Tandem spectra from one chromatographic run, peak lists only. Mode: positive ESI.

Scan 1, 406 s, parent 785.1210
125.000 -- 366
184.073 -- 10000
185.077 -- 639
760.588 -- 249
774.610 -- 213
782.082 -- 235
782.575 -- 468
783.083 -- 428
783.583 -- 278

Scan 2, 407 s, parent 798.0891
125.001 -- 290
146.979 -- 235
184.072 -- 10000
625.526 -- 875
626.526 -- 441
626.563 -- 254
627.550 -- 233
749.504 -- 951
750.501 -- 301
750.529 -- 387
786.607 -- 6846
787.611 -- 5503
788.610 -- 332
798.094 -- 2249

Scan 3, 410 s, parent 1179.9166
184.073 -- 869
760.582 -- 319
761.602 -- 290
762.599 -- 232
775.611 -- 526
786.604 -- 10000
787.607 -- 4553
788.591 -- 413
808.559 -- 299
810.601 -- 299
810.624 -- 239
811.652 -- 239
813.631 -- 300

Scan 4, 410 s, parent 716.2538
237.232 -- 401
280.262 -- 491
441.323 -- 547
575.505 -- 10000

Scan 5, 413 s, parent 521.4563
95.085 -- 92
135.120 -- 89
211.203 -- 90
236.237 -- 216
237.235 -- 122
252.266 -- 232
253.272 -- 210
264.269 -- 1635
265.273 -- 1969
282.279 -- 146
283.286 -- 152
503.505 -- 265
519.784 -- 106
521.458 -- 10000

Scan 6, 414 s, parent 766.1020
164.009 -- 1378
184.067 -- 285
337.283 -- 257
603.541 -- 1033
603.560 -- 516
625.519 -- 10000
627.547 -- 1053
628.533 -- 1406
723.487 -- 4335
760.559 -- 580
760.603 -- 2415

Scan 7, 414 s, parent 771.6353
184.073 -- 668
339.291 -- 234
340.292 -- 432
341.298 -- 387
342.303 -- 205
628.540 -- 2421
629.542 -- 2274
630.546 -- 10000

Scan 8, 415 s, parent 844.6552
184.072 -- 1254
703.569 -- 804
786.602 -- 10000

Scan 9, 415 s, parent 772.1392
184.073 -- 1106
341.298 -- 421
342.302 -- 438
343.323 -- 210
577.523 -- 404
603.531 -- 340
627.534 -- 1332
628.538 -- 1588
629.544 -- 3015
630.540 -- 10000
631.549 -- 3286

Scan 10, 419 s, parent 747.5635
184.073 -- 6179
185.076 -- 881
603.535 -- 323
604.538 -- 2544
605.541 -- 2396
606.544 -- 10000

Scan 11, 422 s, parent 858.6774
184.072 -- 1088
675.536 -- 603
799.522 -- 576
800.617 -- 10000

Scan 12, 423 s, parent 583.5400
283.226 -- 575
284.229 -- 585
285.242 -- 551
286.246 -- 508
311.259 -- 5391
312.262 -- 6138
337.273 -- 276
338.278 -- 414
339.289 -- 1018
340.294 -- 1379
547.473 -- 219
548.477 -- 10000
566.483 -- 959

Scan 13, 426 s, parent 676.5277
121.103 -- 101
184.075 -- 116
257.247 -- 108
261.256 -- 119
266.291 -- 110
279.267 -- 194
285.238 -- 261
313.275 -- 4788
364.263 -- 2274
392.299 -- 351
436.286 -- 102
535.509 -- 1580
658.517 -- 204
676.534 -- 10000

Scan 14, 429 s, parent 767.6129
184.072 -- 770
185.072 -- 194
186.074 -- 324
187.081 -- 305
339.290 -- 495
340.290 -- 182
604.534 -- 165
625.527 -- 210
626.525 -- 5679
627.508 -- 559
627.533 -- 932
724.496 -- 181
760.570 -- 348
767.619 -- 10000

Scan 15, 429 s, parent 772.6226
184.074 -- 1251
629.546 -- 1040
630.555 -- 1476
631.559 -- 10000

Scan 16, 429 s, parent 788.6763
86.098 -- 418
125.000 -- 1009
166.063 -- 211
184.073 -- 10000
184.857 -- 450
184.961 -- 646
185.069 -- 291
185.168 -- 446
504.348 -- 325
524.372 -- 721
605.553 -- 323
786.104 -- 1969

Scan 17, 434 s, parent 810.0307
146.981 -- 433
184.073 -- 4158
185.075 -- 263
605.554 -- 1304
627.536 -- 3862
668.572 -- 1720
669.572 -- 216
751.528 -- 5649
788.614 -- 10000
789.623 -- 6313
790.621 -- 2715

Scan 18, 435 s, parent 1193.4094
184.073 -- 545
627.531 -- 296
751.523 -- 721
788.616 -- 8853
789.621 -- 620
810.599 -- 10000
811.604 -- 719
1193.408 -- 4443

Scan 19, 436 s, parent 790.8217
86.097 -- 256
125.000 -- 705
184.073 -- 10000
185.076 -- 5463
186.077 -- 2815
525.374 -- 255
526.380 -- 215
605.551 -- 220
788.100 -- 1229

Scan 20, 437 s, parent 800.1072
184.073 -- 7948
313.271 -- 350
339.293 -- 1677
603.534 -- 2459
621.553 -- 696
627.529 -- 926
628.543 -- 628
658.575 -- 1658
751.526 -- 1316
752.519 -- 787
752.554 -- 431
788.620 -- 10000
789.620 -- 8700
800.104 -- 3181

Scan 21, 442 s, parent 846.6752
184.074 -- 1084
705.583 -- 1312
788.618 -- 10000

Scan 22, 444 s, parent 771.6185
341.305 -- 733
342.310 -- 684
629.552 -- 1066
630.554 -- 10000

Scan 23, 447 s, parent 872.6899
184.073 -- 829
687.626 -- 750
731.598 -- 1350
814.634 -- 10000

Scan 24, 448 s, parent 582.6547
59.062 -- 277
283.227 -- 262
285.245 -- 356
309.240 -- 1656
311.258 -- 2720
313.273 -- 10000
337.279 -- 286
339.302 -- 417
519.468 -- 449
547.476 -- 6675
549.482 -- 596
564.535 -- 351
564.583 -- 409
565.470 -- 293

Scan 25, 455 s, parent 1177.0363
285.244 -- 341
311.259 -- 2438
313.275 -- 2262
337.278 -- 352
339.290 -- 4077
549.486 -- 3884
567.491 -- 391
575.506 -- 6562
584.521 -- 3247
593.514 -- 969
610.539 -- 10000
1177.033 -- 1531

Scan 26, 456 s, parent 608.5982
309.242 -- 1425
311.258 -- 860
313.276 -- 774
339.289 -- 6058
341.308 -- 718
383.140 -- 1037
384.146 -- 932
440.211 -- 2942
495.268 -- 2610
496.268 -- 10000
551.329 -- 1032
552.329 -- 9108
573.489 -- 4627
591.500 -- 946

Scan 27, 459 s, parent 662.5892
270.229 -- 866
271.236 -- 720
287.237 -- 999
288.242 -- 1267
289.249 -- 942
338.279 -- 1210
339.290 -- 5645
340.291 -- 8999
341.297 -- 4625
361.273 -- 694
362.278 -- 1574
363.283 -- 1829
627.535 -- 5611
645.537 -- 10000

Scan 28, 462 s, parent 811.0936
184.074 -- 3845
605.549 -- 580
626.594 -- 904
627.532 -- 402
627.585 -- 5926
630.620 -- 1141
648.633 -- 1878
649.634 -- 652
669.579 -- 805
669.596 -- 455
670.590 -- 858
750.547 -- 385
751.514 -- 647
751.583 -- 10000

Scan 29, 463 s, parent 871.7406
184.073 -- 1422
813.686 -- 10000
871.735 -- 2271

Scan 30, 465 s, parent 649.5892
257.227 -- 876
258.228 -- 693
275.238 -- 1223
276.241 -- 1192
325.274 -- 2291
326.279 -- 2201
327.290 -- 1010
328.293 -- 1014
339.291 -- 8819
340.294 -- 10000
349.274 -- 1639
350.279 -- 1721
614.522 -- 9545
632.530 -- 6650

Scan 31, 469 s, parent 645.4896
261.236 -- 630
264.268 -- 1126
265.270 -- 740
289.251 -- 957
339.286 -- 2745
363.293 -- 1780
365.307 -- 910
535.514 -- 701
601.531 -- 1061
627.536 -- 3423
627.586 -- 6948
627.627 -- 1084
643.482 -- 879
645.490 -- 10000

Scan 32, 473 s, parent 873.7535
184.073 -- 1215
688.634 -- 272
815.703 -- 10000
873.753 -- 2335

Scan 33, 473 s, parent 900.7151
184.073 -- 900
601.524 -- 239
842.665 -- 10000
900.714 -- 3672

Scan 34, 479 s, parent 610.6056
265.253 -- 249
309.237 -- 213
311.257 -- 3501
313.274 -- 1693
337.273 -- 789
339.289 -- 5552
341.303 -- 1531
355.073 -- 274
575.503 -- 10000
577.525 -- 528
592.592 -- 463
593.514 -- 237
593.577 -- 228
610.597 -- 587

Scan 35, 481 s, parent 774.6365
184.072 -- 1803
633.579 -- 2452
772.154 -- 58
774.629 -- 10000

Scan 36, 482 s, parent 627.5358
265.259 -- 58
269.227 -- 51
289.267 -- 57
327.290 -- 590
328.293 -- 764
339.290 -- 1249
340.295 -- 585
341.303 -- 156
345.299 -- 88
592.537 -- 2181
610.558 -- 173
627.543 -- 10000

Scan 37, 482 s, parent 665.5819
340.293 -- 1285
341.300 -- 2786
342.309 -- 3540
343.313 -- 3088
344.315 -- 1339
362.281 -- 603
363.283 -- 745
496.275 -- 667
497.271 -- 675
553.340 -- 842
609.399 -- 1418
630.541 -- 3289
648.557 -- 3965
665.582 -- 10000

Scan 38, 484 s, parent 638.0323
247.242 -- 206
265.253 -- 488
313.275 -- 459
339.290 -- 7153
365.306 -- 340
603.535 -- 10000
621.547 -- 1479

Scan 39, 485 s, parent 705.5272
59.063 -- 3443
60.066 -- 361
184.072 -- 10000
312.297 -- 286
380.280 -- 316
628.589 -- 812
629.606 -- 1458
629.642 -- 305
645.524 -- 411
646.600 -- 515
687.592 -- 849
703.348 -- 966

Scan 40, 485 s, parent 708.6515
88.078 -- 507
88.113 -- 4324
184.071 -- 497
336.196 -- 225
495.275 -- 429
551.330 -- 247
607.389 -- 315
648.456 -- 303
648.515 -- 602
663.443 -- 845
663.479 -- 651
673.579 -- 318
706.276 -- 372
708.648 -- 10000

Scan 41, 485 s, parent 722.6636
59.063 -- 2468
102.091 -- 6084
102.130 -- 4827
339.289 -- 1466
551.308 -- 1246
577.530 -- 1458
603.537 -- 5282
603.565 -- 1982
607.406 -- 3403
621.547 -- 1606
662.493 -- 2927
663.462 -- 10000
687.616 -- 1193
705.483 -- 1797

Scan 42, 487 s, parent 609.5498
265.254 -- 404
278.282 -- 534
279.288 -- 952
327.288 -- 5752
339.288 -- 4834
591.492 -- 208
591.535 -- 10000
591.585 -- 3601
591.623 -- 407
609.550 -- 5552

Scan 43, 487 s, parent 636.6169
264.266 -- 799
271.239 -- 767
289.250 -- 1177
313.273 -- 10000
335.257 -- 716
337.269 -- 953
339.290 -- 2612
341.304 -- 1680
363.290 -- 1872
365.300 -- 437
601.522 -- 7355
603.536 -- 478
618.616 -- 2642
619.537 -- 2137

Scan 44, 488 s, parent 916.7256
149.023 -- 328
184.073 -- 268
205.086 -- 557
279.159 -- 1336
313.272 -- 399
339.285 -- 2042
603.536 -- 10000
621.542 -- 728
638.573 -- 5528
733.606 -- 1077
815.710 -- 1500
816.702 -- 467
857.599 -- 875
858.698 -- 220

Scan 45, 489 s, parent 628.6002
262.253 -- 2009
264.269 -- 230
280.263 -- 328
327.288 -- 835
328.293 -- 1490
329.296 -- 1054
339.290 -- 772
340.294 -- 1370
341.297 -- 1099
592.536 -- 357
593.543 -- 8145
610.595 -- 552
611.550 -- 656
628.597 -- 10000

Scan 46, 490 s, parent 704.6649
59.063 -- 1013
59.073 -- 185
184.073 -- 1470
185.086 -- 79
340.299 -- 71
628.613 -- 560
655.502 -- 198
686.476 -- 51
687.555 -- 506
702.318 -- 204
704.664 -- 10000

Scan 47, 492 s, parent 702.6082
309.240 -- 608
311.257 -- 1381
327.292 -- 643
329.284 -- 680
339.291 -- 2009
365.295 -- 762
365.313 -- 1387
377.311 -- 746
379.285 -- 2685
403.320 -- 849
431.362 -- 599
433.333 -- 1400
667.565 -- 5919
685.580 -- 10000

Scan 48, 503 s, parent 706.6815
59.063 -- 10000
60.066 -- 756
60.083 -- 494
184.073 -- 4544
289.256 -- 417
341.300 -- 680
383.303 -- 368
409.341 -- 381
605.622 -- 403
629.524 -- 554
630.609 -- 384
647.578 -- 363
648.643 -- 375

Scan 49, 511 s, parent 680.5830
59.063 -- 544
342.308 -- 756
343.311 -- 434
378.308 -- 632
381.301 -- 4280
409.332 -- 5679
495.266 -- 1608
551.328 -- 1852
575.504 -- 4390
607.392 -- 2590
645.569 -- 1479
663.455 -- 8892
663.579 -- 667
680.588 -- 10000

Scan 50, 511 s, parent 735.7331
59.063 -- 139
88.113 -- 2075
184.072 -- 1528
185.075 -- 367
264.270 -- 247
612.598 -- 160
630.622 -- 1183
648.629 -- 643
700.611 -- 171
702.483 -- 122
702.518 -- 65
717.477 -- 66
733.298 -- 67
735.730 -- 10000

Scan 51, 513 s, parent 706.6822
59.063 -- 1050
184.072 -- 177
381.302 -- 432
407.318 -- 825
409.329 -- 1250
435.349 -- 278
573.489 -- 158
601.519 -- 1327
630.619 -- 391
648.640 -- 123
671.587 -- 229
689.584 -- 321
704.428 -- 63
706.682 -- 10000

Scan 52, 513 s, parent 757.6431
59.063 -- 480
184.074 -- 600
281.051 -- 1336
355.071 -- 424
496.448 -- 819
503.112 -- 748
523.473 -- 1561
524.475 -- 2735
656.625 -- 1257
672.558 -- 1328
675.567 -- 497
740.638 -- 416
755.180 -- 584
757.640 -- 10000

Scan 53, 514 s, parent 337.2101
59.062 -- 10000
216.946 -- 204
279.095 -- 627

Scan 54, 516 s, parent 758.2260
147.065 -- 117
184.074 -- 745
207.033 -- 124
221.086 -- 282
281.051 -- 1189
295.108 -- 93
326.959 -- 132
341.018 -- 500
355.056 -- 100
355.070 -- 258
415.043 -- 396
429.086 -- 709
503.107 -- 967
758.225 -- 10000

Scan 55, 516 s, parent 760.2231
124.998 -- 202
184.074 -- 5304
281.052 -- 601
313.279 -- 297
341.021 -- 230
343.022 -- 216
429.087 -- 337
430.085 -- 463
430.339 -- 322
431.093 -- 501
503.097 -- 205
505.107 -- 874
758.171 -- 308
760.226 -- 10000

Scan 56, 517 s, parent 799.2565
59.060 -- 149
59.064 -- 276
59.071 -- 191
149.021 -- 262
167.041 -- 111
217.192 -- 63
391.289 -- 1530
392.289 -- 2474
547.456 -- 402
658.586 -- 331
695.602 -- 340
739.585 -- 350
781.680 -- 720
799.248 -- 10000

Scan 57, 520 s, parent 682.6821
59.063 -- 532
340.289 -- 179
423.371 -- 203
496.280 -- 329
497.271 -- 341
552.333 -- 480
553.336 -- 798
608.408 -- 210
609.399 -- 1404
619.629 -- 512
647.588 -- 1188
665.461 -- 5854
665.598 -- 340
682.680 -- 10000

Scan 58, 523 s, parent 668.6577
282.279 -- 230
300.289 -- 229
339.289 -- 479
341.303 -- 379
342.310 -- 263
366.308 -- 212
367.317 -- 275
368.322 -- 242
369.334 -- 737
632.640 -- 263
633.575 -- 2861
650.647 -- 3037
651.589 -- 213
668.650 -- 10000

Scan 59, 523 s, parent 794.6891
132.137 -- 1032
495.402 -- 2213
509.447 -- 517
521.427 -- 1830
523.437 -- 643
535.450 -- 505
535.481 -- 481
547.477 -- 1182
549.482 -- 695
550.504 -- 476
577.531 -- 1163
653.550 -- 1062
734.590 -- 2106
794.685 -- 10000

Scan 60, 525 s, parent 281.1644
121.030 -- 444
122.031 -- 333
123.035 -- 259
149.024 -- 6772
150.026 -- 8052
151.028 -- 10000
205.091 -- 244
206.091 -- 965
207.092 -- 2017
281.168 -- 2415

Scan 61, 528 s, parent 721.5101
59.062 -- 378
396.314 -- 81
409.339 -- 82
421.330 -- 185
422.326 -- 92
422.348 -- 134
423.353 -- 178
424.349 -- 192
602.540 -- 159
616.539 -- 131
630.559 -- 76
686.616 -- 214
704.616 -- 211
721.506 -- 10000

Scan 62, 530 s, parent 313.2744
57.073 -- 202
81.072 -- 247
91.055 -- 4236
109.102 -- 222
121.032 -- 268
123.115 -- 253
149.022 -- 5879
205.088 -- 1537
226.096 -- 183
239.066 -- 376
253.147 -- 194
257.242 -- 439
295.223 -- 209
313.276 -- 10000

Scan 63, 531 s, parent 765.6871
59.062 -- 1149
88.113 -- 1064
102.128 -- 3320
103.134 -- 587
580.543 -- 1115
624.514 -- 646
625.512 -- 906
659.666 -- 2000
660.660 -- 982
664.481 -- 1193
705.497 -- 4094
705.529 -- 1176
721.636 -- 865
765.695 -- 10000

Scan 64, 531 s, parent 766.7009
88.111 -- 359
102.128 -- 628
339.290 -- 813
443.328 -- 747
577.540 -- 734
625.522 -- 10000
684.623 -- 639
684.655 -- 491
706.494 -- 333
706.543 -- 388
707.522 -- 333
723.497 -- 365
749.488 -- 445
749.519 -- 396

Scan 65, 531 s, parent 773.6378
59.062 -- 246
184.075 -- 339
345.215 -- 340
423.367 -- 170
632.578 -- 594
669.540 -- 245
672.631 -- 1184
672.656 -- 256
713.542 -- 530
713.584 -- 126
715.629 -- 142
738.608 -- 128
756.591 -- 244
773.629 -- 10000

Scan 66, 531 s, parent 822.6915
521.452 -- 1941
523.434 -- 3631
535.472 -- 3444
547.472 -- 3267
549.491 -- 10000
551.465 -- 3396
561.488 -- 3167
563.501 -- 4478
575.504 -- 6401
577.488 -- 1869
577.523 -- 3041
589.514 -- 1820
787.682 -- 6140
805.706 -- 2018

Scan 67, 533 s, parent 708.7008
59.063 -- 682
265.252 -- 423
409.331 -- 10000
437.361 -- 555
575.502 -- 392
603.535 -- 6582
632.629 -- 274
691.590 -- 443

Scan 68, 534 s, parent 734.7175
59.062 -- 750
184.071 -- 929
463.377 -- 338
480.444 -- 119
491.411 -- 349
519.438 -- 244
547.470 -- 254
615.635 -- 155
632.636 -- 209
633.637 -- 1003
658.651 -- 449
676.647 -- 156
699.624 -- 95
734.714 -- 10000

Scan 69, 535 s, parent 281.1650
121.027 -- 447
122.032 -- 237
123.035 -- 303
149.023 -- 6260
150.027 -- 7925
151.028 -- 10000
205.086 -- 311
206.088 -- 677
207.090 -- 1671
281.164 -- 1921

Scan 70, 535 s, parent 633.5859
252.268 -- 1026
253.272 -- 594
264.269 -- 10000
265.272 -- 7763
282.280 -- 1671
283.284 -- 1236
368.389 -- 251
369.394 -- 347
603.629 -- 1123
615.629 -- 4620
631.621 -- 345

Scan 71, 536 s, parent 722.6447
177.163 -- 298
189.166 -- 219
203.178 -- 226
245.189 -- 556
339.289 -- 261
340.292 -- 304
405.354 -- 350
422.371 -- 505
423.361 -- 3418
425.377 -- 247
687.620 -- 1583
705.499 -- 897
705.625 -- 889
722.648 -- 10000

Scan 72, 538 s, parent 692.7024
59.062 -- 644
301.142 -- 1873
302.147 -- 961
341.302 -- 678
369.333 -- 1443
391.318 -- 653
413.268 -- 3489
414.269 -- 4844
577.516 -- 1343
657.583 -- 2178
674.655 -- 618
674.683 -- 642
675.587 -- 478
692.702 -- 10000

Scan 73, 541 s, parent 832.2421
184.072 -- 125
221.085 -- 318
267.001 -- 138
281.051 -- 632
341.016 -- 307
355.071 -- 2126
400.983 -- 92
415.034 -- 212
429.091 -- 324
503.109 -- 377
577.125 -- 197
772.620 -- 130
815.209 -- 120
832.244 -- 10000

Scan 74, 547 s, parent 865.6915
547.473 -- 2272
548.476 -- 3933
549.491 -- 677
550.493 -- 1163
573.489 -- 400
574.489 -- 822
575.505 -- 3823
576.509 -- 8120
578.521 -- 457
602.524 -- 479
604.538 -- 1054
830.733 -- 5845
848.744 -- 2939
865.700 -- 10000

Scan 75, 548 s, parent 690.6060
278.285 -- 792
290.295 -- 581
292.297 -- 669
304.295 -- 814
368.389 -- 631
369.354 -- 4273
407.364 -- 688
408.368 -- 1163
549.493 -- 799
603.541 -- 693
654.661 -- 782
672.667 -- 10000
673.557 -- 610
673.595 -- 854

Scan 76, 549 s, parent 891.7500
573.490 -- 1702
574.491 -- 2951
575.503 -- 1553
576.508 -- 2916
592.498 -- 257
600.510 -- 229
601.520 -- 1601
602.524 -- 3404
603.539 -- 433
604.540 -- 1062
838.735 -- 785
855.751 -- 239
856.749 -- 10000
874.758 -- 1622

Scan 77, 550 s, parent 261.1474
71.953 -- 412
98.976 -- 10000
99.982 -- 728
124.021 -- 540
159.000 -- 612
160.000 -- 1535
160.017 -- 1228
160.032 -- 921
201.067 -- 2408
244.104 -- 2275
244.122 -- 3032

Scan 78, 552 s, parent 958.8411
88.112 -- 372
301.139 -- 2982
603.528 -- 444
607.395 -- 268
663.451 -- 1180
680.491 -- 226
680.619 -- 10000
900.743 -- 3033
923.771 -- 390

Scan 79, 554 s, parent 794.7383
86.101 -- 1656
88.113 -- 9160
132.139 -- 10000
337.236 -- 2682
507.450 -- 2559
535.445 -- 1877
535.470 -- 2252
547.491 -- 1518
577.516 -- 1949
653.536 -- 7285
653.568 -- 3111
734.572 -- 2639
759.687 -- 1788
777.612 -- 3619

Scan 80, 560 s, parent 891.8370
573.487 -- 2035
574.492 -- 3616
575.503 -- 611
576.507 -- 1085
578.522 -- 1035
591.498 -- 1064
592.501 -- 1804
602.523 -- 1135
603.534 -- 2041
604.538 -- 4324
618.518 -- 753
838.736 -- 1372
856.747 -- 10000
874.757 -- 576

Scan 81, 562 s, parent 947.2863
59.063 -- 325
947.285 -- 10000

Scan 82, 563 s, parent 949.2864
59.063 -- 298
577.516 -- 62
867.708 -- 268
949.285 -- 10000

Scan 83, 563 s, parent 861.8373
550.491 -- 948
561.459 -- 970
562.452 -- 1633
563.469 -- 935
564.467 -- 1171
575.502 -- 1489
576.508 -- 2228
601.520 -- 1291
602.520 -- 3817
603.540 -- 1008
604.546 -- 832
630.555 -- 1340
844.711 -- 1165
861.833 -- 10000

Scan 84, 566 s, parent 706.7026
184.073 -- 1929
312.330 -- 219
322.355 -- 167
338.333 -- 341
340.366 -- 542
365.315 -- 177
369.342 -- 376
369.358 -- 204
383.331 -- 197
671.621 -- 301
688.549 -- 162
688.697 -- 6066
689.706 -- 183
706.708 -- 10000

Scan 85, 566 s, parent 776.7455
477.391 -- 4440
479.409 -- 4763
491.411 -- 2881
494.491 -- 3393
505.421 -- 9306
507.438 -- 2437
519.439 -- 4085
522.523 -- 10000
533.457 -- 5138
540.532 -- 3164
561.486 -- 2810
573.485 -- 2362
575.506 -- 2139
758.733 -- 7555

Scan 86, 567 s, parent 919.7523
575.501 -- 284
576.507 -- 463
601.519 -- 2404
602.523 -- 4631
603.535 -- 1172
604.539 -- 2188
629.551 -- 249
630.555 -- 594
866.767 -- 837
883.772 -- 201
884.779 -- 10000
901.798 -- 215
902.790 -- 732

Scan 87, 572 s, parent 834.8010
88.113 -- 2822
521.454 -- 1331
534.481 -- 623
535.438 -- 392
535.492 -- 1251
547.469 -- 3256
549.487 -- 10000
561.453 -- 375
563.464 -- 464
575.502 -- 4440
577.516 -- 711
603.536 -- 979
817.686 -- 531
817.738 -- 1499

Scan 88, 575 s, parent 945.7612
576.507 -- 372
602.521 -- 589
603.532 -- 1285
604.537 -- 2030
620.541 -- 307
627.534 -- 804
628.540 -- 1604
629.551 -- 397
630.553 -- 692
646.550 -- 353
656.573 -- 360
892.784 -- 574
910.795 -- 10000
928.799 -- 757

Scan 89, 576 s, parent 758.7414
184.073 -- 2537
264.268 -- 1334
362.382 -- 141
374.380 -- 1084
474.464 -- 144
502.501 -- 1191
504.403 -- 131
722.724 -- 381
740.723 -- 3957
758.732 -- 10000

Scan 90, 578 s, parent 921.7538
576.503 -- 323
602.522 -- 201
603.534 -- 4612
604.538 -- 8848
605.548 -- 198
606.551 -- 269
621.546 -- 188
622.546 -- 249
630.555 -- 178
632.565 -- 331
886.794 -- 3787
904.804 -- 1857
921.764 -- 10000

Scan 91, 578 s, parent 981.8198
221.084 -- 294
281.054 -- 565
282.050 -- 290
341.016 -- 308
355.069 -- 522
356.074 -- 297
357.065 -- 236
429.090 -- 710
430.088 -- 488
431.087 -- 399
503.112 -- 455
504.113 -- 297
899.779 -- 314
981.826 -- 10000

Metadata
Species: Homo sapiens
Study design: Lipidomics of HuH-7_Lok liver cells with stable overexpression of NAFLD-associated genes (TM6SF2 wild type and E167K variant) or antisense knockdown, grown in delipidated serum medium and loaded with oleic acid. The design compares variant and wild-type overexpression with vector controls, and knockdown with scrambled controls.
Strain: HuH-7_Lok
Treatment: BSA-oleic acid
Material: cells
Time: 24 hours
Method: positive mode QTOF
Dose: 200 uM
Medium: delipidated serum DMEM
Genotype: empty vector
Project: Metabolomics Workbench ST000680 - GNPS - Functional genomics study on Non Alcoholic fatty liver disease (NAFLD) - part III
